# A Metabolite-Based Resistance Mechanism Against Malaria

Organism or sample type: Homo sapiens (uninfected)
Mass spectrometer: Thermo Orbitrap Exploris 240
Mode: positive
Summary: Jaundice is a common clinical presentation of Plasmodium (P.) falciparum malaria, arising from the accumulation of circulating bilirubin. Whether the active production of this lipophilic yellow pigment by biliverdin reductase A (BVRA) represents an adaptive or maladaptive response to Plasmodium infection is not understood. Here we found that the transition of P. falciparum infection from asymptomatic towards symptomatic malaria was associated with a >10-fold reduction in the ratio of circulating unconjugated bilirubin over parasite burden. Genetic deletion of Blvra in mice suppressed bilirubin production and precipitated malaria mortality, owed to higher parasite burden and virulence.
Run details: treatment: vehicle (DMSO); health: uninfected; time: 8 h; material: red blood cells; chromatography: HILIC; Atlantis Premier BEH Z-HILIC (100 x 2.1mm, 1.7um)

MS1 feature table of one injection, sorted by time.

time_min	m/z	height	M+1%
15.19	795.3671	1.5e5	-
15.19	838.4413	1.4e5	-
15.19	839.2202	1.4e5	-
15.19	839.1659	1.3e5	-
15.19	793.9448	1.2e5	-
15.19	756.6496	1.1e5	-
15.19	887.5849	9.7e4	-
15.19	800.5215	9.3e4	-
15.21	805.6351	2.3e5	-
15.21	688.5018	1.9e5	-
15.21	799.8399	1.6e5	-
15.21	800.2609	1.4e5	-
15.21	888.8815	1.4e5	-
15.21	847.2210	1.1e5	-
15.21	896.2913	1.0e5	-
15.22	805.4772	1.7e5	-
15.22	893.7587	1.2e5	-
15.24	844.8309	1.7e5	-
15.24	794.9984	1.5e5	-
15.24	794.2072	1.4e5	-
15.24	795.5263	1.3e5	-
15.24	760.1478	1.1e5	-
15.25	797.5803	3.8e5	-
15.25	796.2106	3.2e5	-
15.25	796.4732	2.1e5	-
15.25	839.5539	2.1e5	75
15.25	799.7868	2.0e5	-
15.25	798.4207	1.9e5	-
15.25	756.4501	1.8e5	-
15.25	896.5263	1.8e5	-
15.25	794.0506	1.8e5	-
15.25	844.7191	1.6e5	-
15.25	846.4933	1.6e5	-
15.25	797.6837	1.5e5	-
15.25	858.1143	1.5e5	-
15.25	845.7717	1.5e5	-
15.25	893.5873	1.5e5	-
15.25	794.5249	1.3e5	-
15.25	893.5288	1.3e5	-
15.25	858.1710	1.2e5	-
15.25	839.4981	1.0e5	160
15.25	800.9426	8.9e4	-
15.27	721.1441	3.7e5	-
15.27	759.5015	3.7e5	-
15.27	891.9983	2.7e5	-
15.27	888.3494	2.1e5	-
15.27	838.2752	2.0e5	-
15.27	800.2080	1.9e5	-
15.27	800.3654	1.9e5	-
15.27	887.1740	1.8e5	-
15.27	888.9388	1.7e5	-
15.27	842.8319	1.6e5	-
15.27	837.1075	1.4e5	-
15.27	839.3310	1.4e5	-
15.27	846.0516	1.2e5	-
15.27	723.1918	1.2e5	-
15.27	837.3859	1.0e5	143
15.27	88.5855	8.4e4	-
15.27	251.1848	6.2e4	-
15.28	843.6104	4.7e5	-
15.28	840.2206	3.7e5	-
15.28	721.5253	2.8e5	-
15.28	840.1649	1.8e5	-
15.28	796.5256	1.8e5	-
15.28	794.4197	1.7e5	-
15.28	794.2619	1.2e5	-
15.28	796.6838	1.1e5	-
15.28	793.8912	9.5e4	-
15.28	688.5922	8.8e4	-
15.30	799.4215	4.4e5	-
15.30	125.9860	3.9e5	-
15.30	759.2509	2.7e5	-
15.30	758.5005	2.3e5	-
15.30	844.1627	2.3e5	-
15.30	891.8221	2.3e5	-
15.30	842.7772	2.3e5	-
15.30	721.0486	2.1e5	-
15.30	798.5257	1.9e5	-
15.30	794.4710	1.7e5	-
15.30	793.2081	1.6e5	-
15.30	887.4660	1.5e5	81
15.30	887.2308	1.5e5	-
15.30	857.7685	1.2e5	-
15.30	798.6833	1.2e5	-
15.30	210.1096	1.1e5	-
15.30	813.3742	1.0e5	-
15.30	837.5534	9.0e4	166
15.30	896.8774	8.3e4	-
15.32	893.1753	3.6e5	-
15.32	132.1016	3.3e5	-
15.32	805.6874	2.1e5	-
15.32	896.7019	1.7e5	-
15.32	894.7605	1.5e5	-
15.32	885.4661	1.4e5	-
15.32	839.2762	1.3e5	-
15.32	756.5992	1.2e5	-
15.32	795.3147	1.2e5	-
15.32	843.2186	1.2e5	-
15.32	858.5045	1.1e5	-
15.32	894.5260	1.1e5	-
15.32	836.6074	9.6e4	-
15.32	886.1711	8.1e4	-
15.32	98.9679	7.5e4	-
15.33	405.0087	4.1e5	-
15.33	422.0353	2.0e5	-
15.33	846.5509	1.8e5	-
15.33	886.3497	1.7e5	-
15.33	887.5863	1.3e5	-
15.35	589.0432	2.1e5	-
15.35	797.7896	2.0e5	-
15.35	857.8687	9.8e4	-
15.35	61.0395	8.3e4	-
15.36	794.6294	1.9e5	-
15.36	887.4071	1.8e5	-
15.36	839.9427	1.4e5	-
15.36	836.1063	1.2e5	121
15.36	843.0534	1.2e5	-
15.36	757.6508	1.2e5	-
15.36	886.2327	1.1e5	-
15.38	839.7195	3.2e5	-
15.38	846.6074	2.0e5	-
15.38	842.8870	2.0e5	-
15.38	892.3511	1.7e5	-
15.38	845.8294	1.2e5	-
15.38	800.5769	9.4e4	-
15.39	850.5038	2.9e5	-
15.39	759.6523	2.6e5	-
15.39	802.2609	2.2e5	-
15.39	756.5007	2.0e5	-
15.39	838.4396	1.5e5	-
15.39	795.2097	1.4e5	-
15.39	796.5790	1.1e5	-
15.39	845.9950	1.1e5	-
15.41	794.8408	2.0e5	-
15.41	892.2924	1.6e5	-
15.41	805.7927	1.3e5	-
15.41	885.6319	1.3e5	-
15.41	721.5735	1.3e5	-
15.41	793.8932	1.2e5	-
15.41	800.4204	9.4e4	-
15.41	888.5279	8.7e4	-
15.41	137.0455	6.8e4	-
15.42	893.8185	1.9e5	-
15.42	892.8202	1.5e5	-
15.42	758.6515	1.4e5	-
15.42	896.8195	1.3e5	-
15.42	849.3877	1.1e5	-
15.42	847.8307	1.1e5	-
15.42	886.2909	1.1e5	-
15.44	797.9463	2.8e5	-
15.44	797.9997	2.2e5	-
15.44	837.9411	1.6e5	-
15.44	794.9996	1.5e5	-
15.45	802.4185	2.2e5	-
15.45	839.9976	2.1e5	-
15.45	797.8423	1.9e5	-
15.45	795.5787	1.8e5	-
15.45	847.0526	1.4e5	-
15.45	754.3475	1.3e5	-
15.45	839.3852	1.2e5	-
15.45	795.6308	9.3e4	-
15.45	800.6302	8.5e4	-
15.47	896.5252	1.9e5	-
15.47	98.9613	7.6e4	-
15.48	797.7366	2.4e5	-
15.48	839.6107	1.4e5	-
15.48	840.0523	1.4e5	-
15.48	846.3285	1.1e5	209
15.50	841.8887	3.5e5	-
15.50	889.6456	3.4e5	-
15.50	892.9380	3.0e5	-
15.50	842.9424	2.5e5	-
15.50	794.8933	2.4e5	-
15.50	758.0510	2.3e5	-
15.50	758.3498	2.0e5	-
15.50	688.5475	1.9e5	-
15.50	799.8406	1.4e5	-
15.51	846.7190	2.0e5	-
15.51	889.5260	1.8e5	-
15.51	723.4303	1.8e5	-
15.51	758.3994	1.7e5	-
15.51	721.0482	1.6e5	-
15.51	800.2614	1.4e5	-
15.51	151.0962	1.0e5	-
15.51	90.0911	9.5e4	-
15.53	723.2875	2.6e5	-
15.53	759.7014	2.5e5	-
15.53	888.7612	2.0e5	-
15.53	844.1612	2.0e5	-
15.53	887.2312	1.8e5	-
15.55	721.3830	5.3e5	-
15.55	845.7174	2.3e5	-
15.55	891.5265	2.1e5	-
15.55	894.4086	2.1e5	-
15.55	844.7724	2.0e5	-
15.55	802.4715	1.7e5	-
15.55	813.3723	1.7e5	-
15.55	893.6440	1.4e5	-
15.55	839.3312	1.3e5	-
15.55	843.1097	1.1e5	-
